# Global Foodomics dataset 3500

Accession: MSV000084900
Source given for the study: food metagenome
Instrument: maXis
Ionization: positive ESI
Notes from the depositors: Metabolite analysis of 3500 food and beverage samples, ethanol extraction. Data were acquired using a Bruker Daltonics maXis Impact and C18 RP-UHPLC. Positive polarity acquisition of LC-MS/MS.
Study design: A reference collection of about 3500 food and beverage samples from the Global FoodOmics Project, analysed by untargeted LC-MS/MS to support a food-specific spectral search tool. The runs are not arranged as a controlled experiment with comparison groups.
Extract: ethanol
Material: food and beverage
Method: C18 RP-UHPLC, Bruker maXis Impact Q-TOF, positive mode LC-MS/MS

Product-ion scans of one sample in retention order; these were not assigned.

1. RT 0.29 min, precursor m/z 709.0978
88.0766;0.23
89.0814;0.01
203.0535;0.01
205.0680;0.02
365.1021;0.02
477.9888;0.01
540.0049;0.05
558.0164;0.02
622.0295;1.00
623.0302;0.15
624.0388;0.03

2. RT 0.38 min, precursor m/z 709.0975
88.0785;0.28
203.0562;0.03
231.0844;0.06
477.9901;0.03
540.0027;0.03
622.0298;1.00
623.0349;0.19
624.0278;0.03

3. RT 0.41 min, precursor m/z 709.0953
88.0768;0.17
311.0717;0.05
365.1220;0.04
467.0519;0.04
540.0138;0.05
622.0284;1.00
623.0343;0.16
624.0349;0.05

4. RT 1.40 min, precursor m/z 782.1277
144.0814;1.00
145.0843;0.12
157.0871;0.01
161.1079;0.19
162.1095;0.02
622.0263;0.14
623.0307;0.03

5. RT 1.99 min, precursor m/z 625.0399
331.9551;0.01
351.9613;0.01
393.9722;0.03
413.9769;0.02
415.9726;0.02
455.9879;0.02
475.9950;0.03
477.9911;0.04
540.0059;0.11
541.0099;0.02
558.0168;0.04
622.0290;1.00
623.0316;0.20

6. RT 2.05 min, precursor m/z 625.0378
331.9551;0.01
393.9720;0.02
413.9776;0.02
415.9729;0.02
455.9874;0.02
475.9946;0.02
477.9896;0.04
540.0063;0.12
541.0095;0.02
558.0168;0.04
622.0286;1.00
623.0322;0.20

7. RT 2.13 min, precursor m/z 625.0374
331.9546;0.01
393.9712;0.03
413.9777;0.02
415.9739;0.02
455.9879;0.02
475.9948;0.03
477.9910;0.04
540.0065;0.12
541.0078;0.02
558.0165;0.03
622.0290;1.00
623.0316;0.20

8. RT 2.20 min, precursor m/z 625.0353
331.9551;0.01
393.9713;0.03
413.9780;0.02
415.9743;0.02
455.9882;0.02
475.9948;0.02
477.9900;0.05
540.0060;0.12
541.0079;0.02
558.0164;0.04
622.0285;1.00
623.0314;0.20

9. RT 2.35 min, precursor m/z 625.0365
331.9541;0.02
393.9712;0.03
413.9779;0.02
415.9736;0.01
455.9880;0.02
475.9932;0.02
477.9900;0.04
540.0062;0.12
541.0083;0.02
558.0173;0.04
622.0292;1.00
623.0316;0.20

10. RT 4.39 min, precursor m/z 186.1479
90.0362;0.01
102.0350;0.02
108.0035;0.25
109.0078;0.02
109.9985;0.02
122.0067;0.27
123.0096;0.02
124.0016;0.01
130.0402;0.06
131.0444;0.01
132.9984;0.03
138.9679;0.08
164.9720;0.01
165.9786;1.00
166.9828;0.16
167.9753;0.11
168.9783;0.02
183.9870;0.03

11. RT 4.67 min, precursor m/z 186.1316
61.0123;0.06
75.0263;0.07
79.0544;0.05
99.0619;0.08
108.0037;0.27
117.0724;0.07
122.0079;0.35
132.9996;0.06
138.9692;0.11
159.0803;0.06
165.9788;1.00
166.9845;0.26
167.9830;0.06

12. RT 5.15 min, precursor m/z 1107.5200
129.0574;0.03
239.0837;0.03
246.1288;0.02
271.1180;0.04
309.1221;0.03
325.1101;0.02
343.1361;0.03
371.1687;0.03
439.2051;0.02
541.2984;0.03
545.2635;0.02
622.0318;0.03
765.3892;0.03
767.4309;0.12
768.4075;0.02
1105.5004;0.02
1107.5151;1.00

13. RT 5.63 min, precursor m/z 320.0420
93.0719;0.04
95.0493;0.02
97.0306;0.14
123.0786;0.03
125.0241;0.62
126.0317;1.00
127.0352;0.07
139.0069;0.05
151.0807;0.02
153.0542;0.06
154.0625;0.56
155.0667;0.03
157.0171;0.04
166.9865;0.05
167.9941;0.97
168.9976;0.11
169.9887;0.04
177.0884;0.03
203.1100;0.03
263.1605;0.05
291.0017;0.04
320.0430;0.09

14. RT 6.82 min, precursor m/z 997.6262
104.1077;0.12
105.1111;0.01
184.0742;0.15
185.0795;0.01
483.2492;0.03
484.2549;0.01
502.3307;0.05
520.3413;1.00
521.3444;0.33
522.3498;0.07
523.3461;0.01
542.3226;0.15
543.3270;0.06

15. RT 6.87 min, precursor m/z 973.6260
104.1080;0.20
123.0415;0.04
184.0735;0.14
197.0791;0.04
239.0881;0.03
251.1286;0.06
253.1138;0.06
255.1203;0.04
293.1367;0.04
311.1524;0.04
459.2288;0.05
483.2500;0.06
502.3274;0.06
507.2612;0.03
520.3403;1.00
521.3431;0.31
522.3406;0.06
531.2491;0.04
539.8141;0.04
542.3239;0.42
543.3238;0.13
971.5049;0.04

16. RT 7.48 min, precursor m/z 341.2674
77.0057;0.06
81.0714;0.07
93.0709;0.07
95.0881;0.13
97.0668;0.11
105.0726;0.06
107.0861;0.11
109.0994;0.11
119.0867;0.09
121.0630;0.05
121.1033;0.15
123.0426;0.10
123.0816;0.12
125.0578;0.05
133.1034;0.06
135.0818;0.07
135.1163;0.06
138.0661;0.05
145.1025;0.06
151.1473;0.07
153.0938;0.05
163.0722;0.05
164.0811;0.06
169.0784;0.06
209.0779;0.15
215.1103;0.06
255.1246;0.06
339.2223;0.05
341.2665;1.00

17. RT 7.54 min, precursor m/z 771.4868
97.0655;0.01
99.0452;0.01
123.0424;0.01
123.0821;0.02
139.0750;0.01
163.0763;0.01
165.0928;0.01
172.9984;0.01
175.0300;0.01
177.0899;0.01
179.0707;0.01
181.0828;0.01
184.0757;0.02
193.0860;0.01
195.1017;0.01
197.0792;0.03
209.0800;0.03
211.0939;0.01
221.1159;0.01
225.1111;0.01
235.1328;0.02
237.1082;0.01
253.1388;0.01
255.1199;0.02
311.0763;0.01
323.1453;0.01
325.1603;0.01
341.1604;0.01
369.1528;0.01
381.1960;0.01
387.1970;0.01
397.1777;0.01
409.2196;0.01
444.2234;0.01
542.2574;0.01
771.4877;1.00

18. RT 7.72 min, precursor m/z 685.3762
99.0453;0.03
123.0428;0.10
137.0594;0.06
138.0605;0.03
151.0749;0.02
153.0546;0.03
177.0900;0.03
181.0826;0.04
193.0835;0.04
195.0995;0.02
197.0796;0.06
209.0760;0.05
221.1176;0.03
223.0965;0.04
237.1144;0.04
249.1488;0.03
251.1289;0.03
253.1081;0.03
255.1272;0.04
265.1052;0.04
287.1118;0.21
288.1166;0.03
295.1521;0.03
325.1306;0.02
341.1571;0.05
367.1674;0.02
369.1520;0.03
381.1926;0.03
383.1750;0.02
385.1852;0.03
421.2563;0.53
422.2601;0.18
423.2646;0.03
439.2728;0.07
683.4363;0.34
685.3781;1.00

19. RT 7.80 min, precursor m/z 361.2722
93.0704;0.04
97.0662;0.06
107.0860;0.06
109.0681;0.08
111.0449;0.06
119.0882;0.05
123.0427;0.09
123.0801;0.05
136.0862;0.04
137.0970;0.07
179.1125;0.04
211.0984;0.04
359.2650;0.06
361.2716;1.00

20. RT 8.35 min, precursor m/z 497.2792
107.0849;0.09
113.0610;0.07
121.1015;0.08
123.0425;0.45
123.0808;0.10
137.0565;0.13
137.0971;0.08
165.0553;0.09
177.0905;0.07
179.0692;0.18
179.1060;0.13
181.0848;0.12
184.0702;0.18
193.0843;0.16
195.0992;0.10
197.0800;0.10
209.0801;0.15
221.1153;0.09
237.1098;0.11
239.0874;0.10
249.1100;0.09
251.1259;0.12
253.1124;0.08
255.1216;0.07
267.1195;0.11
269.1327;0.07
279.1234;0.08
293.1398;0.07
295.1142;0.09
295.1531;0.08
309.1324;0.10
309.1725;0.09
441.2162;0.30
478.1971;0.08
495.2590;0.15
497.2821;1.00

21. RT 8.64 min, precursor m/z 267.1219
93.0707;0.49
95.0902;0.51
109.1016;0.63
121.1011;1.00
163.1121;0.52
167.9950;0.62
177.1302;0.46
179.0669;0.60
181.0839;0.81
207.1383;0.48
267.1228;0.78

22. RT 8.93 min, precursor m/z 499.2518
123.0414;0.27
123.0809;0.08
137.0581;0.10
139.0759;0.06
163.0773;0.08
166.9873;0.18
179.0688;0.09
181.0840;0.12
193.0843;0.07
195.0990;0.07
197.0797;0.13
209.0803;0.08
211.0953;0.06
223.0962;0.09
237.1091;0.18
251.1254;0.11
253.1061;0.08
255.1199;0.08
256.0109;0.06
267.0054;0.10
267.1208;0.08
272.9732;0.22
273.9772;0.06
281.1306;0.06
293.1305;0.06
295.1518;0.11
298.9778;0.15
309.1716;0.08
311.1493;0.07
330.9491;1.00
331.9573;0.64
332.9471;0.16
333.9504;0.08
351.1764;0.08
497.2739;0.09
499.2444;0.07

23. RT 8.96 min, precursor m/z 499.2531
109.1048;0.03
121.0628;0.04
123.0423;0.17
123.0810;0.05
137.0585;0.06
163.0734;0.03
166.9869;0.16
179.1057;0.06
184.0748;0.05
193.0831;0.07
195.0974;0.05
197.0807;0.06
209.0799;0.05
223.0939;0.08
235.1314;0.06
237.1126;0.09
251.0906;0.04
251.1257;0.04
253.1041;0.04
255.1238;0.04
265.1068;0.03
267.0068;0.07
268.0121;0.05
272.9745;0.22
273.9806;0.04
274.9788;0.03
295.1487;0.04
297.9685;0.03
298.9779;0.09
299.9811;0.04
330.9499;1.00
331.9561;0.79
332.9491;0.28
333.9543;0.14
369.1873;0.03
497.2791;0.05

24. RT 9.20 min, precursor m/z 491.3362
95.0851;0.02
97.0657;0.03
107.0857;0.03
111.0811;0.05
113.0599;0.02
121.0665;0.03
121.1029;0.02
123.0430;0.03
123.0826;0.02
133.1044;0.02
135.0802;0.03
137.0581;0.05
153.0913;0.02
165.0911;0.03
167.9951;0.25
181.0853;0.02
183.1038;0.02
193.0865;0.04
195.1011;0.05
197.0778;0.03
199.1331;0.03
209.0801;0.06
235.1331;0.03
249.1125;0.03
253.1076;0.02
263.1270;1.00
264.1299;0.13
265.1353;0.03
267.1239;0.03
295.1106;0.03
431.3485;0.04
432.3574;0.02
472.2402;0.02
489.3211;0.04
489.3916;0.14
491.3345;0.45

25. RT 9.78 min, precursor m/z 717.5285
123.0432;0.12
137.0578;0.06
177.0887;0.05
181.0861;0.03
193.0839;0.05
197.0792;0.06
209.0786;0.08
211.0927;0.04
223.0957;0.03
237.1143;0.07
250.2532;0.03
253.1055;0.03
255.1209;0.03
262.2535;0.42
263.2557;0.07
265.1062;0.03
267.1221;0.04
271.1148;0.03
323.1454;0.03
327.1421;0.04
329.1567;0.03
353.1564;0.04
381.1881;0.03
381.2625;0.10
385.1884;0.04
397.1842;0.03
403.1989;0.04
437.2923;0.03
516.4813;0.12
517.4766;0.04
518.4924;0.03
534.4898;0.07
535.4897;0.05
696.5417;0.04
715.5427;0.05
717.5289;1.00

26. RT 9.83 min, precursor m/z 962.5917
99.0444;0.02
123.0429;0.07
137.0593;0.04
139.0766;0.02
153.0910;0.02
181.0855;0.03
193.0854;0.02
195.1024;0.03
197.0801;0.03
209.0822;0.03
211.0950;0.02
237.1130;0.02
251.1304;0.02
253.1065;0.02
253.1436;0.02
255.1181;0.02
269.1361;0.02
343.1711;0.02
385.1814;0.02
415.2006;0.02
425.2138;0.03
471.2137;0.02
499.2481;0.02
513.2618;0.02
533.2597;0.02
545.2528;0.02
573.2835;0.02
603.4958;0.02
681.3500;0.08
682.3517;0.03
683.3670;0.09
684.3680;0.03
799.5239;0.02
959.6722;0.02
959.7230;0.02
962.5922;1.00

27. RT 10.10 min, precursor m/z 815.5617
123.0437;0.05
137.0592;0.06
167.9943;0.46
168.9963;0.03
169.9917;0.03
181.0869;0.03
184.0743;0.26
193.0832;0.02
195.1019;0.02
209.0816;0.05
211.0966;0.02
227.1285;0.06
237.1095;0.04
251.1275;0.02
253.1078;0.02
267.1207;0.02
277.2158;0.03
290.1068;0.05
337.2766;0.06
344.1151;0.04
351.2545;0.05
415.1935;0.02
443.2236;0.02
457.2046;0.03
507.3714;0.03
563.3791;0.02
613.4837;0.04
698.3934;0.02
780.4645;0.04
794.4487;0.02
796.4628;0.03
798.4810;0.26
799.4822;0.13
800.4864;0.05
813.6030;0.03
815.5609;1.00

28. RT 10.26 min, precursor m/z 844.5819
123.0418;0.04
123.0809;0.01
137.0582;0.02
173.0753;0.05
175.1303;0.01
177.0857;0.01
179.0659;0.01
181.0850;0.01
193.0852;0.02
195.1002;0.01
197.0799;0.02
209.0811;0.02
211.0956;0.01
237.1128;0.03
239.0825;0.01
255.1193;0.01
271.1187;0.01
323.1469;0.01
329.1594;0.01
341.1599;0.01
345.1562;0.01
367.1758;0.01
389.2467;0.01
415.1908;0.01
419.1976;0.01
425.2175;0.01
447.2947;0.01
455.2339;0.01
459.2270;0.01
505.3276;0.01
563.3807;0.01
679.4652;0.01
795.5458;0.01
841.4618;0.01
841.5770;0.01
844.5820;1.00

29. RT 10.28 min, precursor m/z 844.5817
123.0429;0.05
137.0584;0.03
173.0760;0.04
175.1352;0.01
181.0846;0.02
184.0732;0.01
193.0834;0.02
195.1010;0.02
197.0791;0.05
209.0791;0.03
211.0959;0.02
223.0926;0.02
237.1110;0.02
239.0839;0.01
251.1263;0.02
267.1251;0.01
283.1136;0.01
295.1510;0.01
309.1711;0.01
311.1458;0.02
325.1631;0.01
381.1891;0.02
389.2560;0.01
415.1932;0.01
443.2280;0.02
453.2139;0.01
455.2270;0.01
457.2075;0.01
471.2208;0.01
489.2333;0.01
505.3389;0.01
563.3921;0.01
621.4171;0.02
737.5070;0.01
841.5916;0.01
844.5822;1.00

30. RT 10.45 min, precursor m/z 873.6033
117.0919;0.01
123.0421;0.03
137.0585;0.01
173.0741;0.02
175.1326;0.01
181.0847;0.01
195.0991;0.01
197.0797;0.02
209.0815;0.02
211.0956;0.01
223.0942;0.01
235.1327;0.01
237.1100;0.02
251.1268;0.01
253.1089;0.01
255.1195;0.02
267.1216;0.02
269.1357;0.01
293.1414;0.01
295.1543;0.01
325.1667;0.01
369.1477;0.01
371.1696;0.01
389.2547;0.01
397.1829;0.01
441.2143;0.01
447.2939;0.01
471.2226;0.01
487.2164;0.01
505.3312;0.01
563.3848;0.01
621.4207;0.01
870.6160;0.01
871.4238;0.01
871.6289;0.09
873.6038;1.00

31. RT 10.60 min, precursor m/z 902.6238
109.0646;0.01
113.0591;0.01
115.0758;0.01
117.0921;0.01
123.0430;0.02
123.1166;0.01
135.1179;0.01
137.0585;0.03
195.1004;0.01
197.0799;0.02
209.0800;0.02
223.0944;0.02
237.1052;0.02
253.1069;0.01
255.1203;0.01
267.1232;0.02
269.1382;0.01
281.1384;0.01
295.1544;0.01
309.1703;0.01
311.1484;0.02
381.1935;0.01
455.2223;0.01
459.2176;0.02
483.2502;0.01
505.3358;0.02
563.3731;0.02
601.4742;0.02
602.4943;0.01
621.4221;0.03
622.0311;0.01
679.4621;0.01
737.5078;0.01
795.5452;0.01
900.6612;0.01
902.6246;1.00

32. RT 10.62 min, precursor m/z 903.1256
117.0913;0.02
123.0425;0.03
123.0826;0.01
137.0979;0.01
181.0869;0.02
183.0652;0.01
186.1252;0.01
193.0845;0.01
195.0984;0.01
197.0808;0.01
207.0979;0.01
209.0781;0.01
237.1105;0.01
251.1309;0.01
255.1195;0.01
269.1341;0.01
295.1520;0.01
297.1269;0.01
325.1639;0.01
329.1580;0.01
353.1919;0.01
443.2177;0.01
447.2929;0.01
481.2431;0.01
506.3362;0.01
563.3767;0.01
621.4131;0.01
622.4243;0.01
679.4589;0.01
737.4979;0.01
795.5339;0.01
796.5483;0.01
853.5896;0.01
900.6399;0.01
901.6213;0.03
903.1247;1.00

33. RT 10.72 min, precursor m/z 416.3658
95.0870;0.02
97.0652;0.04
99.0455;0.03
109.0665;0.03
109.1025;0.02
113.0602;0.02
122.0739;0.04
123.0428;0.04
123.0813;0.06
124.0852;0.02
135.0819;0.02
137.0587;0.02
137.0989;0.02
139.0739;0.03
145.1025;0.02
147.1164;0.02
149.0959;0.03
150.0677;0.16
151.0762;1.00
151.1127;0.02
152.0803;0.13
153.0564;0.03
153.0866;0.02
165.0926;0.02
173.0965;0.02
177.0911;0.08
178.0951;0.01
179.1084;0.02
181.0858;0.02
183.0633;0.02
191.1067;0.24
192.1116;0.03
205.1218;0.04
209.0772;0.02
255.1199;0.02
416.3653;0.23

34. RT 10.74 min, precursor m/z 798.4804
81.0707;0.01
93.0718;0.01
95.0860;0.01
109.1024;0.01
121.1017;0.02
123.0421;0.02
133.1021;0.02
135.1175;0.02
137.0591;0.01
147.1175;0.02
161.1321;0.01
167.9947;1.00
168.9973;0.09
169.9908;0.08
173.1336;0.01
191.1455;0.01
197.0782;0.01
237.1113;0.01
241.1961;0.01
259.2065;0.05
277.2178;0.03
333.2436;0.03
335.2574;0.02
337.2748;0.10
338.2776;0.03
351.2555;0.03
426.1927;0.01
444.2043;0.02
518.2437;0.02
613.4819;0.02
614.4875;0.01
780.4702;0.18
781.4722;0.09
782.4729;0.04
783.4771;0.01
798.4808;0.17

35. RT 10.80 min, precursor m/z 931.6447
123.0418;0.02
123.0804;0.01
137.0573;0.02
157.1246;0.01
164.0822;0.01
175.1334;0.01
181.0855;0.02
193.0828;0.01
195.1020;0.01
197.0797;0.02
209.0824;0.01
211.0929;0.01
215.1449;0.01
223.0943;0.01
237.1091;0.01
244.1623;0.01
253.1059;0.01
295.1536;0.01
311.1435;0.02
329.1562;0.01
341.1595;0.01
353.1567;0.01
389.2531;0.01
447.2955;0.02
453.2176;0.01
505.3346;0.01
563.3771;0.02
564.3811;0.01
621.4210;0.03
679.4600;0.02
737.4941;0.02
738.5081;0.01
795.5460;0.02
853.5896;0.01
929.7085;0.01
931.6440;1.00

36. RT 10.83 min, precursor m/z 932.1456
117.0920;0.01
123.0419;0.01
157.1233;0.01
175.1335;0.01
181.0858;0.01
186.1247;0.01
193.0832;0.01
197.0799;0.01
207.0974;0.01
209.0798;0.01
211.0945;0.01
233.1779;0.02
237.1117;0.01
244.1652;0.01
253.1028;0.01
271.1142;0.01
311.1444;0.01
325.1632;0.01
389.2477;0.01
395.1743;0.01
397.1863;0.01
441.2116;0.01
447.2961;0.01
505.3308;0.01
563.3733;0.01
621.4163;0.02
622.0277;0.01
622.4189;0.01
679.4589;0.02
737.5033;0.01
795.5532;0.01
853.5896;0.01
929.4559;0.01
929.6606;0.01
930.6330;0.02
932.1454;1.00

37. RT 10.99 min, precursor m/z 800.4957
95.0869;0.02
123.0432;0.01
123.1179;0.01
149.1332;0.01
167.9944;1.00
168.9971;0.09
169.9904;0.08
261.2215;0.03
263.2360;0.01
279.2327;0.03
280.2368;0.01
335.2598;0.03
337.2742;0.08
338.2786;0.02
353.2704;0.04
428.2097;0.02
446.2201;0.01
520.2581;0.01
615.4982;0.02
782.4857;0.20
783.4892;0.10
784.4894;0.04
785.4875;0.01
800.4955;0.12

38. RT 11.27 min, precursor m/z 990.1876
115.0777;0.01
117.0918;0.01
123.0405;0.01
157.1033;0.02
175.1349;0.01
181.0835;0.01
186.1234;0.01
195.1003;0.01
209.0795;0.01
215.0226;0.01
215.1443;0.01
233.1740;0.01
237.1083;0.01
283.1222;0.01
297.1344;0.01
327.1429;0.01
329.1584;0.02
383.1699;0.01
389.2517;0.02
447.2910;0.02
448.2993;0.01
495.2371;0.01
505.3367;0.01
563.3790;0.01
621.4189;0.02
622.0280;0.03
679.4600;0.03
680.4787;0.01
737.5011;0.02
795.5487;0.01
853.5873;0.01
854.5917;0.01
912.6312;0.01
969.6730;0.01
987.7166;0.02
990.1866;1.00

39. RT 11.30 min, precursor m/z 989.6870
81.0718;0.01
99.0820;0.01
117.0882;0.02
123.0418;0.02
137.0595;0.01
155.0691;0.01
157.1042;0.02
175.1338;0.03
181.0844;0.01
186.1269;0.03
197.0789;0.01
215.1470;0.01
233.1748;0.02
235.1331;0.01
244.1655;0.01
255.1209;0.02
283.1229;0.01
291.2082;0.01
302.2101;0.01
323.1455;0.01
325.1277;0.01
327.1457;0.02
329.1582;0.03
389.2507;0.01
563.3766;0.02
564.3839;0.02
621.4162;0.02
622.0302;0.05
679.4659;0.03
738.5045;0.01
795.5451;0.02
853.5762;0.03
911.6280;0.02
912.6434;0.01
987.7094;0.01
989.6873;1.00

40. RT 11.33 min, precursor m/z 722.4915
123.0433;0.08
137.0580;0.04
165.0910;0.03
179.1070;0.03
193.0848;0.02
197.0827;0.05
209.0784;0.04
237.1097;0.03
253.1042;0.02
255.1199;0.02
267.1222;0.03
309.1697;0.03
311.1457;0.04
381.1874;0.04
383.1426;0.04
385.1806;0.03
403.1960;0.03
421.2288;0.04
425.2119;0.03
439.2036;0.15
440.2088;0.06
441.2129;0.03
495.2673;0.82
496.2706;0.26
497.2773;0.06
551.3302;1.00
552.3331;0.39
553.3352;0.07
607.3926;0.87
608.3940;0.29
609.3986;0.07
663.4530;0.58
664.4583;0.29
665.4608;0.07
685.4373;0.28
686.4360;0.05
